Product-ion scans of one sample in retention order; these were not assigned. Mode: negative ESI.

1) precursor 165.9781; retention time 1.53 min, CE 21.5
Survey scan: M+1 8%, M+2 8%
| m/z | rel. int. |
|---|---|
| 165.978 | 999 |
| 134.006 | 9 |
| 57.974 | 7 |
| 70.944 | 7 |

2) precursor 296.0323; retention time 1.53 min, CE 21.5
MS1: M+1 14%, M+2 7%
| m/z | rel. int. |
|---|---|
| 296.032 | 999 |
| 264.060 | 5 |

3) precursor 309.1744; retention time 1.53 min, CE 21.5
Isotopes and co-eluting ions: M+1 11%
| m/z | rel. int. |
|---|---|
| 309.175 | 999 |
| 265.217 | 250 |
| 291.197 | 49 |
| 101.059 | 24 |
| 171.102 | 10 |

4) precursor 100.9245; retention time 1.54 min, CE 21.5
| m/z | rel. int. |
|---|---|
| 100.925 | 999 |
| 68.966 | 208 |
| 68.970 | 39 |

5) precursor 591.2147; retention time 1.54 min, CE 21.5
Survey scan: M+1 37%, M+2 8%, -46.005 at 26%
| m/z | rel. int. |
|---|---|
| 265.148 | 999 |
| 163.033 | 77 |

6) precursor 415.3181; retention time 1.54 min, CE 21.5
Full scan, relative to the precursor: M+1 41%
| m/z | rel. int. |
|---|---|
| 163.033 | 999 |
| 102.054 | 764 |
| 112.985 | 154 |
| 265.148 | 102 |
| 244.968 | 96 |
| 245.956 | 96 |
| 266.151 | 64 |
| 311.307 | 61 |
| 153.128 | 61 |
| 376.284 | 61 |
| 295.230 | 60 |
| 407.662 | 57 |
| 61.004 | 52 |
| 117.994 | 50 |
| 152.130 | 49 |
| 54.038 | 49 |
| 148.887 | 44 |

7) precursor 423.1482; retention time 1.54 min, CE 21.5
| m/z | rel. int. |
|---|---|
| 423.149 | 999 |
| 405.138 | 203 |
| 163.033 | 139 |
| 116.927 | 78 |
| 419.117 | 57 |
| 112.984 | 35 |
| 115.919 | 33 |
| 162.024 | 30 |
| 387.123 | 30 |
| 99.925 | 25 |
| 259.956 | 25 |
| 401.107 | 21 |
| 295.064 | 21 |
| 375.127 | 21 |
| 100.933 | 15 |
| 82.959 | 14 |
| 393.136 | 12 |
| 405.084 | 12 |

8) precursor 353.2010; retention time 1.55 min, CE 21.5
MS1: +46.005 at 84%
| m/z | rel. int. |
|---|---|
| 353.201 | 999 |
| 335.222 | 15 |
| 227.128 | 11 |
| 317.212 | 8 |
| 163.032 | 6 |

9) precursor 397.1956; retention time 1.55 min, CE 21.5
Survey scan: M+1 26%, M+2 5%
| m/z | rel. int. |
|---|---|
| 163.033 | 999 |

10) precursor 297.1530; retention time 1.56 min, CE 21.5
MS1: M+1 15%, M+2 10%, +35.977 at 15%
| m/z | rel. int. |
|---|---|
| 297.153 | 999 |
| 183.013 | 7 |

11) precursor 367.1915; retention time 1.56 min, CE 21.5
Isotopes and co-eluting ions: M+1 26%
| m/z | rel. int. |
|---|---|
| 367.191 | 999 |
| 177.091 | 38 |
| 163.032 | 16 |

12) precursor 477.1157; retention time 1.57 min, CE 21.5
| m/z | rel. int. |
|---|---|
| 163.033 | 999 |
| 158.974 | 178 |
| 115.919 | 75 |
| 100.932 | 35 |
| 387.151 | 31 |

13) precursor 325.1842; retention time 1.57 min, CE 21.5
| m/z | rel. int. |
|---|---|
| 162.025 | 999 |
| 163.033 | 513 |
| 325.184 | 138 |
| 307.221 | 75 |

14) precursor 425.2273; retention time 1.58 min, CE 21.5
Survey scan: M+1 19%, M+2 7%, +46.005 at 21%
| m/z | rel. int. |
|---|---|
| 163.033 | 999 |
| 261.951 | 122 |
| 425.227 | 108 |

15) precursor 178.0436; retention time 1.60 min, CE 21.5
| m/z | rel. int. |
|---|---|
| 178.044 | 999 |
| 162.025 | 635 |
| 146.047 | 165 |
| 134.874 | 79 |
| 134.987 | 75 |
| 145.040 | 50 |
| 161.887 | 27 |
| 131.060 | 22 |

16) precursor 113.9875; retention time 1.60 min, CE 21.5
| m/z | rel. int. |
|---|---|
| 68.994 | 999 |
| 97.930 | 804 |
| 69.998 | 691 |
| 113.988 | 126 |

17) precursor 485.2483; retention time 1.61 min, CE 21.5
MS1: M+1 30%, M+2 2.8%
| m/z | rel. int. |
|---|---|
| 485.248 | 999 |
| 163.033 | 901 |
| 467.237 | 146 |
| 158.974 | 106 |
| 53.918 | 56 |
| 115.919 | 55 |
| 337.185 | 42 |
| 451.260 | 30 |
| 147.055 | 28 |

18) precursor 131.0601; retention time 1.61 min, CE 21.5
| m/z | rel. int. |
|---|---|
| 131.060 | 999 |
| 113.925 | 428 |
| 99.924 | 138 |
| 87.044 | 69 |
| 85.065 | 39 |
| 98.938 | 31 |
| 125.962 | 15 |
| 119.927 | 13 |

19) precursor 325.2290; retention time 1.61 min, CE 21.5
| m/z | rel. int. |
|---|---|
| 162.025 | 999 |
| 163.032 | 494 |
| 307.221 | 94 |

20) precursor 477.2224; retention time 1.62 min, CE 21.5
| m/z | rel. int. |
|---|---|
| 163.033 | 999 |
| 158.974 | 152 |
| 115.919 | 85 |
| 100.932 | 38 |
| 387.152 | 37 |

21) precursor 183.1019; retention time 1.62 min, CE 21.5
| m/z | rel. int. |
|---|---|
| 139.112 | 999 |
| 112.984 | 412 |
| 183.102 | 214 |
| 138.869 | 132 |
| 68.994 | 54 |
| 140.115 | 43 |
| 136.893 | 37 |

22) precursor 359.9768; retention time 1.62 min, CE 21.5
| m/z | rel. int. |
|---|---|
| 296.032 | 999 |
| 141.091 | 547 |
| 113.096 | 259 |
| 193.997 | 244 |
| 165.978 | 236 |
| 99.080 | 220 |
| 162.025 | 192 |
| 142.094 | 163 |
| 163.032 | 85 |
| 127.075 | 74 |
| 115.075 | 67 |
| 114.099 | 46 |
| 157.086 | 46 |
| 101.059 | 39 |
| 129.091 | 39 |
| 100.083 | 36 |
| 219.175 | 33 |
| 328.121 | 32 |

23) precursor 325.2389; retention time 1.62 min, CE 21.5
| m/z | rel. int. |
|---|---|
| 162.025 | 999 |
| 163.033 | 516 |
| 307.221 | 89 |
| 325.236 | 70 |

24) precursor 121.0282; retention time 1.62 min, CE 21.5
| m/z | rel. int. |
|---|---|
| 121.028 | 999 |
| 112.932 | 16 |
| 60.921 | 14 |

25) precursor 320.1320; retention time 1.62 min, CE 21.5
| m/z | rel. int. |
|---|---|
| 278.121 | 999 |
| 222.058 | 822 |
| 69.098 | 798 |
| 221.054 | 494 |
| 320.134 | 430 |
| 277.121 | 159 |
| 220.063 | 97 |
| 275.786 | 67 |
| 165.978 | 56 |
| 193.927 | 51 |
| 279.933 | 46 |
| 219.059 | 38 |
| 149.936 | 36 |
| 171.046 | 30 |

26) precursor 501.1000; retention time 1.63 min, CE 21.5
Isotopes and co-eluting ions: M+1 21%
| m/z | rel. int. |
|---|---|
| 163.033 | 999 |
| 131.060 | 280 |
| 337.059 | 245 |
| 373.158 | 85 |
| 319.190 | 51 |
| 112.984 | 47 |
| 337.201 | 33 |

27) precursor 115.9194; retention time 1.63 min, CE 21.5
| m/z | rel. int. |
|---|---|
| 115.919 | 999 |
| 99.924 | 101 |
| 70.400 | 11 |

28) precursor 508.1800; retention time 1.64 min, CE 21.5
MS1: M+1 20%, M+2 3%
| m/z | rel. int. |
|---|---|
| 112.984 | 999 |
| 68.994 | 78 |

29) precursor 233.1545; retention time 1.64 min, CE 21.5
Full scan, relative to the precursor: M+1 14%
| m/z | rel. int. |
|---|---|
| 233.154 | 999 |
| 163.033 | 8 |

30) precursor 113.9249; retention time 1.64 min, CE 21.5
| m/z | rel. int. |
|---|---|
| 113.925 | 999 |
| 68.994 | 138 |
| 97.930 | 111 |
| 69.998 | 101 |

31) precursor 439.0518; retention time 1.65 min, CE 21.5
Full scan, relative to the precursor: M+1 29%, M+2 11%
| m/z | rel. int. |
|---|---|
| 163.033 | 999 |
| 325.059 | 953 |
| 112.984 | 663 |
| 162.025 | 59 |
| 68.994 | 51 |

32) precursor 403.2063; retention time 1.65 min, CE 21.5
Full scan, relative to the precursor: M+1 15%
| m/z | rel. int. |
|---|---|
| 403.206 | 999 |
| 163.033 | 518 |
| 69.002 | 273 |
| 112.984 | 209 |
| 162.024 | 62 |
| 357.164 | 25 |
| 191.064 | 22 |
| 375.172 | 17 |

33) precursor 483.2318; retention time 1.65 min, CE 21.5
| m/z | rel. int. |
|---|---|
| 163.033 | 999 |
| 351.196 | 451 |
| 483.235 | 247 |
| 131.060 | 117 |
| 158.975 | 113 |
| 162.025 | 82 |
| 165.027 | 68 |
| 112.984 | 51 |
| 465.223 | 44 |
| 115.919 | 36 |

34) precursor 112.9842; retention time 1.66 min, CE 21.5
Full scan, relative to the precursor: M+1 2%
| m/z | rel. int. |
|---|---|
| 68.994 | 999 |
| 112.984 | 97 |

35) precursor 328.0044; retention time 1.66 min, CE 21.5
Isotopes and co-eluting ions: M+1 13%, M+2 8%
| m/z | rel. int. |
|---|---|
| 165.978 | 999 |
| 328.005 | 261 |
| 162.025 | 49 |

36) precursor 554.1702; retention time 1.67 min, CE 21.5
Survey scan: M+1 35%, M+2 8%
| m/z | rel. int. |
|---|---|
| 158.974 | 999 |
| 115.919 | 283 |
| 100.932 | 113 |

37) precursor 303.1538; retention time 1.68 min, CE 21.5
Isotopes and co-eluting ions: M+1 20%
| m/z | rel. int. |
|---|---|
| 303.154 | 999 |
| 163.033 | 619 |
| 275.159 | 333 |
| 147.055 | 98 |
| 162.025 | 92 |
| 241.171 | 24 |

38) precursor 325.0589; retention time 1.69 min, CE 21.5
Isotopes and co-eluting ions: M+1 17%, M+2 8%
| m/z | rel. int. |
|---|---|
| 325.059 | 999 |
| 162.025 | 301 |
| 163.032 | 145 |
| 307.222 | 24 |

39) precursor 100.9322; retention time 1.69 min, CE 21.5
| m/z | rel. int. |
|---|---|
| 100.932 | 999 |
| 99.924 | 255 |
| 100.925 | 221 |
| 100.965 | 7 |
| 100.902 | 5 |

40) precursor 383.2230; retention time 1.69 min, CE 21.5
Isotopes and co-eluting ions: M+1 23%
| m/z | rel. int. |
|---|---|
| 383.223 | 999 |
| 69.349 | 28 |
| 163.032 | 25 |

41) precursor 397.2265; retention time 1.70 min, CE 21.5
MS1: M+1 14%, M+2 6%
| m/z | rel. int. |
|---|---|
| 397.227 | 999 |
| 163.032 | 732 |
| 147.055 | 57 |
| 295.128 | 23 |

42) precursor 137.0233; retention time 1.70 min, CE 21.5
| m/z | rel. int. |
|---|---|
| 93.033 | 999 |
| 137.023 | 924 |
| 108.021 | 35 |

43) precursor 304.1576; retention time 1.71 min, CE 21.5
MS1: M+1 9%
| m/z | rel. int. |
|---|---|
| 304.157 | 999 |
| 276.162 | 342 |
| 163.033 | 320 |
| 164.036 | 276 |
| 200.858 | 53 |
| 147.055 | 46 |
| 162.024 | 45 |
| 148.059 | 44 |
| 199.850 | 32 |
| 115.919 | 27 |
| 144.922 | 20 |
| 242.174 | 19 |
| 275.158 | 17 |
| 99.924 | 15 |
| 270.170 | 15 |
| 116.927 | 15 |
| 276.193 | 11 |

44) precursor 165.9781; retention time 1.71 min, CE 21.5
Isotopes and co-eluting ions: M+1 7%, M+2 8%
| m/z | rel. int. |
|---|---|
| 165.978 | 999 |
| 134.006 | 9 |
| 57.975 | 6 |
| 70.944 | 5 |

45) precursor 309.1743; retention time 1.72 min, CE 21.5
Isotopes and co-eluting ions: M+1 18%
| m/z | rel. int. |
|---|---|
| 309.174 | 999 |
| 265.217 | 164 |
| 291.197 | 12 |

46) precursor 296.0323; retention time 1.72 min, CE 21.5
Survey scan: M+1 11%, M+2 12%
| m/z | rel. int. |
|---|---|
| 296.032 | 999 |
| 277.217 | 99 |
| 195.138 | 93 |
| 278.220 | 42 |
| 196.142 | 21 |

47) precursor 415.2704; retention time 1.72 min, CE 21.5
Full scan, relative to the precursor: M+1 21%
| m/z | rel. int. |
|---|---|
| 102.055 | 999 |
| 163.033 | 948 |
| 196.010 | 241 |
| 244.970 | 194 |
| 112.984 | 125 |
| 194.015 | 109 |
| 195.018 | 107 |
| 295.228 | 102 |
| 355.298 | 93 |
| 369.309 | 84 |
| 371.329 | 84 |
| 385.285 | 82 |
| 316.947 | 77 |
| 110.980 | 75 |
| 291.814 | 70 |
| 276.888 | 69 |
| 391.433 | 68 |
| 239.142 | 67 |

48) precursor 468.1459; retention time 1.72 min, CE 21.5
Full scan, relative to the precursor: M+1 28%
| m/z | rel. int. |
|---|---|
| 423.149 | 999 |
| 99.924 | 840 |
| 144.922 | 637 |
| 163.032 | 540 |
| 115.919 | 452 |
| 100.932 | 193 |
| 164.036 | 175 |
| 405.136 | 124 |
| 304.072 | 66 |
| 165.979 | 41 |
| 303.069 | 38 |
| 378.062 | 35 |
| 439.393 | 32 |
| 281.091 | 31 |

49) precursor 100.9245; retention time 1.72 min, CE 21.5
| m/z | rel. int. |
|---|---|
| 100.932 | 999 |
| 99.924 | 289 |
| 100.925 | 240 |
| 100.963 | 7 |

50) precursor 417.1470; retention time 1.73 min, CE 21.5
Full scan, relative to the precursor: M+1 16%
| m/z | rel. int. |
|---|---|
| 112.984 | 999 |
| 246.964 | 505 |
| 68.994 | 97 |
| 78.984 | 62 |
| 163.033 | 44 |

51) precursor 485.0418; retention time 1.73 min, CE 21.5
| m/z | rel. int. |
|---|---|
| 163.033 | 999 |
| 467.237 | 163 |
| 158.974 | 132 |
| 53.918 | 60 |
| 115.919 | 57 |
| 337.185 | 51 |
| 451.260 | 34 |

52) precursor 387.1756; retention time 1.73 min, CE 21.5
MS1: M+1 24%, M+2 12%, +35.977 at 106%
| m/z | rel. int. |
|---|---|
| 163.033 | 999 |
| 387.175 | 306 |
| 327.118 | 190 |
| 309.190 | 157 |
| 341.212 | 111 |
| 327.200 | 76 |
| 343.187 | 74 |
| 293.214 | 68 |
| 283.126 | 48 |
| 245.121 | 48 |
| 343.227 | 31 |

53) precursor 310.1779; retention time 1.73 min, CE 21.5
| m/z | rel. int. |
|---|---|
| 310.178 | 999 |
| 266.221 | 173 |
| 265.217 | 12 |
| 292.201 | 12 |
| 89.861 | 7 |

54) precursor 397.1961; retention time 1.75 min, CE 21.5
| m/z | rel. int. |
|---|---|
| 163.033 | 999 |
| 147.055 | 139 |
| 295.127 | 56 |

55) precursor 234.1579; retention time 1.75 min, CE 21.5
| m/z | rel. int. |
|---|---|
| 234.158 | 999 |
| 109.889 | 6 |
| 92.911 | 5 |

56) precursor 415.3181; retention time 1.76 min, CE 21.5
| m/z | rel. int. |
|---|---|
| 102.055 | 999 |
| 163.033 | 751 |
| 196.009 | 540 |
| 195.018 | 290 |
| 112.984 | 171 |
| 371.328 | 133 |
| 295.227 | 126 |
| 194.015 | 111 |
| 369.308 | 92 |
| 244.970 | 80 |
| 103.002 | 72 |
| 370.138 | 71 |
| 146.047 | 70 |
| 245.955 | 67 |
| 78.055 | 65 |
| 164.941 | 58 |
| 58.048 | 58 |

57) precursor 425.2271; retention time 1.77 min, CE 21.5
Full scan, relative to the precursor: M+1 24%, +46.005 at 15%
| m/z | rel. int. |
|---|---|
| 163.033 | 999 |
| 425.227 | 97 |
| 261.951 | 49 |

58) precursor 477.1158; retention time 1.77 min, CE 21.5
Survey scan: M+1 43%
| m/z | rel. int. |
|---|---|
| 163.033 | 999 |
| 158.974 | 166 |
| 115.919 | 79 |
| 100.932 | 35 |

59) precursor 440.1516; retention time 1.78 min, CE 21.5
| m/z | rel. int. |
|---|---|
| 334.166 | 999 |
| 99.924 | 310 |
| 395.153 | 307 |
| 394.187 | 273 |
| 144.922 | 247 |
| 115.919 | 197 |
| 163.032 | 192 |
| 326.062 | 153 |
| 377.143 | 110 |
| 112.984 | 106 |
| 69.919 | 91 |
| 100.932 | 88 |
| 164.036 | 85 |
| 360.140 | 41 |
| 116.927 | 32 |
| 294.170 | 32 |

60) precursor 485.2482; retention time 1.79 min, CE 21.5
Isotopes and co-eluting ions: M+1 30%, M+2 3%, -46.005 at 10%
| m/z | rel. int. |
|---|---|
| 485.246 | 999 |
| 163.033 | 960 |
| 467.237 | 163 |
| 158.975 | 121 |
| 337.184 | 55 |
| 53.918 | 54 |
| 115.919 | 53 |
| 451.259 | 30 |

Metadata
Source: Solanum lycopersicum
MS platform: Thermo Q Exactive Plus Orbitrap
Strain: Moneymaker
Treatment: control (no waterlogging)
Method: C30 reversed phase, negative mode
Extract: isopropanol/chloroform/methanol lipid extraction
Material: roots
Title: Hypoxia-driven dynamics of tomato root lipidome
